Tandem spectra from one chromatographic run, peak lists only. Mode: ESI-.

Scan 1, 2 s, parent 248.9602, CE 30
92.9196 | 257 / 102.0457 | 63 / 112.9854 | 999 / 136.9096 | 351 / 169.9176 | 74

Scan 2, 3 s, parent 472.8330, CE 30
102.9485 | 154 / 146.9383 | 999 / 180.8994 | 21 / 190.9282 | 588

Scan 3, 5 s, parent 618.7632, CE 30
95.0524 | 54 / 102.9482 | 183 / 118.9134 | 56 / 137.8929 | 49 / 146.9383 | 999 / 190.9282 | 912 / 210.0361 | 64 / 280.8688 | 57 / 339.1032 | 55 / 586.4874 | 56

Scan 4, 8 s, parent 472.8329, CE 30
102.9486 | 141 / 137.8728 | 22 / 146.9383 | 999 / 190.9282 | 663 / 205.8068 | 22 / 206.0666 | 21 / 210.1128 | 22 / 272.8604 | 22 / 450.9189 | 25

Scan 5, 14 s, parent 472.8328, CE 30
84.0970 | 65 / 102.9482 | 144 / 142.9400 | 65 / 146.9384 | 999 / 152.1462 | 67 / 190.9281 | 707 / 405.0755 | 75 / 436.4791 | 66 / 461.1706 | 67 / 467.5264 | 74

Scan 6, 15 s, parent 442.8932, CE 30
85.9318 | 71 / 102.9567 | 999 / 112.9851 | 237 / 126.8806 | 106 / 170.8705 | 90 / 188.2317 | 70 / 273.7757 | 81 / 273.9226 | 77 / 335.2878 | 77 / 340.8453 | 76

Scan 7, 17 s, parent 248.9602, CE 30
92.9195 | 60 / 112.9854 | 999 / 136.9096 | 121 / 168.1798 | 37 / 180.9121 | 50 / 182.1259 | 37

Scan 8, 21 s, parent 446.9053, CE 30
76.0638 | 24 / 109.9878 | 20 / 146.9608 | 59 / 174.9559 | 999 / 242.9437 | 88 / 433.5135 | 21

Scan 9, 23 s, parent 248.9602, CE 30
112.9854 | 999 / 136.9093 | 49 / 180.9118 | 47 / 201.0538 | 33 / 222.0197 | 43 / 223.2290 | 37

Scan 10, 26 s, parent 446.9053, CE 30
100.0896 | 20 / 146.9610 | 62 / 174.9558 | 999 / 242.9434 | 103 / 249.0442 | 24 / 421.7842 | 22

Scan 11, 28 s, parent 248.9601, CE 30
84.9274 | 31 / 92.9196 | 38 / 112.9854 | 999 / 136.9094 | 57 / 153.9571 | 40 / 174.1938 | 32

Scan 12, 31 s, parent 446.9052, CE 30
146.9607 | 46 / 158.9784 | 23 / 174.9558 | 999 / 242.9430 | 84

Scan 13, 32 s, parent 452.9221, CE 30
84.0936 | 111 / 112.9854 | 999 / 133.0163 | 117 / 136.9095 | 176 / 180.8991 | 408 / 180.9723 | 152 / 315.2191 | 128 / 356.1373 | 120 / 377.1342 | 108 / 417.4979 | 106

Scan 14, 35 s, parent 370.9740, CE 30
126.9044 | 999

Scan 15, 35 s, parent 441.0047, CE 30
126.9044 | 999

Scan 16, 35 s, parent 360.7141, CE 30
112.9851 | 21 / 126.9048 | 999 / 151.0397 | 480 / 152.0431 | 520 / 360.7142 | 667

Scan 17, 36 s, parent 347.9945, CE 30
126.9048 | 999

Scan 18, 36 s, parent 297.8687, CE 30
118.0504 | 668 / 132.0292 | 203 / 140.0115 | 481 / 148.8162 | 556 / 148.8257 | 840 / 148.8360 | 999 / 148.8456 | 540 / 148.8551 | 346 / 200.1163 | 259 / 214.0482 | 493

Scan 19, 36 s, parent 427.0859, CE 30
112.9848 | 999

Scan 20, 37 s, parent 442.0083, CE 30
126.9048 | 999 / 128.0351 | 154

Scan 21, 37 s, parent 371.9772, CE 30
112.9853 | 32 / 126.9048 | 999 / 128.0351 | 205

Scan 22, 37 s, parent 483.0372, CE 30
126.9048 | 999 / 145.0616 | 70 / 152.9948 | 20 / 218.0223 | 30

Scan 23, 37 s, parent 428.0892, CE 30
112.9851 | 999 / 113.9886 | 137

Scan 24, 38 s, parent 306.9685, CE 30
112.9853 | 66 / 126.9048 | 999 / 145.0615 | 48 / 150.0556 | 170 / 152.0349 | 69 / 162.0560 | 94 / 203.0823 | 52 / 206.0458 | 87 / 244.0016 | 146 / 261.0278 | 103

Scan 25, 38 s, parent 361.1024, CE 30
112.9851 | 93 / 117.0191 | 35 / 126.9047 | 435 / 135.0294 | 31 / 145.0617 | 30 / 151.0397 | 999 / 152.0431 | 352 / 153.0441 | 386 / 203.0824 | 61 / 277.1192 | 28

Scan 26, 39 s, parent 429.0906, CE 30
112.9853 | 999 / 113.9886 | 114 / 114.0557 | 96 / 114.9894 | 135 / 115.0395 | 24 / 115.0586 | 30 / 126.9047 | 26 / 241.0375 | 44 / 261.0274 | 54 / 345.2273 | 30

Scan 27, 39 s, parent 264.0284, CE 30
93.0343 | 51 / 106.0422 | 34 / 107.0501 | 31 / 119.0499 | 98 / 136.0766 | 22 / 163.0398 | 328 / 180.0663 | 999 / 218.0222 | 145

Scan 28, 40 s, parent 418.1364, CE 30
104.0350 | 999 / 164.0715 | 41

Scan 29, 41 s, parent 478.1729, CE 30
147.0448 | 153 / 164.0386 | 68 / 164.0714 | 999

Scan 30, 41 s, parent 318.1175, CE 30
112.9853 | 999 / 204.0853 | 27

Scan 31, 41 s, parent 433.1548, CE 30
112.9852 | 106 / 118.0507 | 999 / 118.9305 | 72 / 119.0347 | 598 / 119.0539 | 272 / 145.0615 | 26 / 181.0696 | 25 / 218.0215 | 21 / 241.0729 | 44 / 376.1372 | 21

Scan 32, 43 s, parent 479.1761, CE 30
89.0241 | 33 / 135.0294 | 39 / 147.0449 | 170 / 148.0483 | 90 / 164.0384 | 64 / 164.0715 | 999 / 165.0408 | 56 / 165.0555 | 101 / 165.0747 | 628 / 243.0621 | 34

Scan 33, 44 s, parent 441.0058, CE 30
126.9048 | 999 / 145.0616 | 29

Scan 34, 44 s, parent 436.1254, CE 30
112.9854 | 37 / 122.0245 | 999 / 132.0812 | 33 / 270.7729 | 24 / 288.3187 | 22 / 348.1897 | 42

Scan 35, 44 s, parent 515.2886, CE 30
91.9649 | 5 / 112.9853 | 12 / 135.0296 | 9 / 167.0345 | 16 / 179.1935 | 5 / 204.1119 | 5 / 214.8652 | 6 / 420.2404 | 5 / 439.2904 | 5 / 515.2872 | 999

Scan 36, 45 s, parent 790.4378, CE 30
170.0929 | 421 / 182.1244 | 197 / 341.7828 | 229 / 397.2461 | 999 / 406.7285 | 252 / 487.2680 | 351 / 493.7936 | 208 / 659.4114 | 250 / 706.3352 | 246 / 714.4178 | 627

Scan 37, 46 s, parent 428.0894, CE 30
112.9853 | 999 / 113.9887 | 157 / 114.0556 | 100 / 116.9006 | 32 / 130.8556 | 33 / 150.9255 | 33 / 165.8851 | 35 / 319.2633 | 32

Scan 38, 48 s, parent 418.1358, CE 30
78.9587 | 22 / 104.0351 | 999 / 214.1447 | 27 / 344.3918 | 21

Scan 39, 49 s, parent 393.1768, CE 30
78.9588 | 999 / 89.0238 | 25 / 96.9693 | 240 / 135.0297 | 22 / 185.1174 | 73 / 333.0768 | 85 / 361.0730 | 70 / 375.0872 | 145

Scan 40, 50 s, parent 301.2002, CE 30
211.0399 | 404 / 224.0477 | 164 / 225.0556 | 54 / 239.0710 | 33 / 241.0504 | 351 / 242.0582 | 397 / 255.0661 | 84 / 269.0454 | 999 / 281.0455 | 43 / 283.0610 | 247

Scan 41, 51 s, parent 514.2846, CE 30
100.9332 | 5 / 126.9043 | 5 / 200.1289 | 10 / 263.1158 | 5 / 331.2480 | 5 / 514.2839 | 999

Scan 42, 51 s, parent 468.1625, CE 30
137.0353 | 33 / 154.0619 | 999

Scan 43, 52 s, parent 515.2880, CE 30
100.9331 | 24 / 103.0188 | 18 / 112.9848 | 47 / 135.0295 | 20 / 154.0617 | 22 / 272.2281 | 21 / 309.7090 | 18 / 441.2969 | 23 / 447.1328 | 34 / 515.2869 | 999

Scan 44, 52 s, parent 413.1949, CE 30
139.1120 | 22 / 171.1023 | 77 / 211.1338 | 87 / 229.1443 | 87 / 329.2330 | 999

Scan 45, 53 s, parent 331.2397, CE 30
154.0620 | 138 / 171.1024 | 335 / 195.1388 | 229 / 201.1130 | 232 / 211.1339 | 88 / 213.1391 | 120 / 213.1497 | 86 / 311.2230 | 90 / 313.2384 | 959 / 329.2332 | 999

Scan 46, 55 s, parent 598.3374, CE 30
124.9810 | 47 / 140.8950 | 47 / 201.1130 | 57 / 313.2383 | 999 / 331.2483 | 52 / 392.7510 | 46 / 466.2258 | 41 / 519.6986 | 47 / 538.3146 | 577 / 556.7463 | 41

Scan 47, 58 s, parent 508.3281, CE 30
148.8214 | 230 / 148.8278 | 293 / 148.8354 | 508 / 148.8421 | 272 / 154.0618 | 850 / 293.2116 | 537 / 311.2229 | 737 / 424.2886 | 458 / 464.3011 | 663 / 508.3270 | 999

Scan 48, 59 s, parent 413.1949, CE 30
171.1021 | 46 / 201.1130 | 28 / 211.1333 | 49 / 229.1440 | 32 / 311.2220 | 25 / 329.2098 | 25 / 329.2330 | 999 / 329.2557 | 40 / 345.2281 | 21

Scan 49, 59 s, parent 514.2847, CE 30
100.9334 | 400 / 126.9048 | 54 / 154.0621 | 37 / 158.9752 | 178 / 209.9605 | 33 / 285.1389 | 34 / 331.2497 | 44 / 370.2323 | 34 / 425.1991 | 33 / 514.2840 | 999

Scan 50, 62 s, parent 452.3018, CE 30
82.9675 | 351 / 90.9436 | 362 / 118.9595 | 396 / 126.9378 | 343 / 151.8326 | 339 / 258.0226 | 353 / 329.2331 | 999 / 373.7841 | 364 / 396.7898 | 412 / 406.2671 | 601

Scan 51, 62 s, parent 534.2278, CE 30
100.9333 | 999 / 158.9752 | 450

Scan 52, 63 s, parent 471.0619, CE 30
84.3782 | 216 / 101.5583 | 186 / 106.0618 | 203 / 123.4926 | 213 / 130.5389 | 191 / 131.1310 | 220 / 131.5930 | 210 / 173.4852 | 999 / 306.4893 | 190 / 459.5605 | 192

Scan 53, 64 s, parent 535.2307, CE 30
100.9333 | 999 / 101.9335 | 422 / 112.9851 | 25 / 151.0201 | 26 / 158.9753 | 380 / 159.9755 | 169 / 214.7908 | 26 / 308.7712 | 24 / 383.9042 | 26 / 482.1760 | 25

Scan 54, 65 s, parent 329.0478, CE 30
127.1126 | 171 / 129.0918 | 269 / 139.1126 | 234 / 171.1023 | 999 / 199.1338 | 628 / 201.1129 | 994 / 211.1337 | 750 / 229.1442 | 655 / 293.2120 | 473 / 311.2224 | 595

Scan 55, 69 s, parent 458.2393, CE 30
83.0247 | 538 / 110.1301 | 484 / 117.0629 | 422 / 154.0616 | 999 / 167.8969 | 469 / 244.0311 | 545 / 306.1492 | 428

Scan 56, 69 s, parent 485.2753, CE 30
76.0717 | 63 / 89.0242 | 999 / 112.9854 | 331 / 144.0607 | 62 / 177.0766 | 128 / 184.0260 | 58 / 277.1812 | 134 / 395.2437 | 859 / 406.8977 | 76 / 406.9321 | 69

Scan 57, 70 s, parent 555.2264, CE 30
76.9906 | 45 / 96.9987 | 46 / 97.0864 | 48 / 100.9334 | 999 / 126.9044 | 62 / 158.9753 | 559 / 213.1339 | 49 / 401.9897 | 48 / 435.6843 | 49

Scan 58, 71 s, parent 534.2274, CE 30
76.9633 | 36 / 93.9768 | 34 / 100.9334 | 999 / 145.8151 | 33 / 158.9753 | 525 / 187.2325 | 34 / 240.8637 | 39 / 244.0752 | 34 / 249.1856 | 84 / 311.1727 | 43

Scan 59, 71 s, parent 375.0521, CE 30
78.9586 | 852 / 96.9923 | 357 / 102.9562 | 249 / 105.0175 | 253 / 137.0814 | 241 / 155.0140 | 592 / 175.0204 | 718 / 231.0124 | 789 / 309.0408 | 567 / 329.0469 | 999

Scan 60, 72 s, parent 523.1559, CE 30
126.9047 | 999 / 148.8146 | 94 / 148.8202 | 141 / 148.8259 | 102 / 148.8320 | 378 / 148.8387 | 141 / 148.8443 | 131 / 148.8499 | 90 / 148.8556 | 100 / 315.2538 | 86

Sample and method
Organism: Helicoverpa armigera
Instrument: Thermo Fusion Tribrid Orbitrap
Study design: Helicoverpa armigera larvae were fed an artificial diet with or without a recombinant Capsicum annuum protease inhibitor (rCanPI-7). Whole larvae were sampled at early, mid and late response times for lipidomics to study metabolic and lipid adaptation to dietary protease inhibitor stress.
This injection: time: early response (0.5-6 h); medium: artificial diet; material: whole larvae; method: negative mode; treatment: artificial diet with rCanPI-7 protease inhibitor
Project: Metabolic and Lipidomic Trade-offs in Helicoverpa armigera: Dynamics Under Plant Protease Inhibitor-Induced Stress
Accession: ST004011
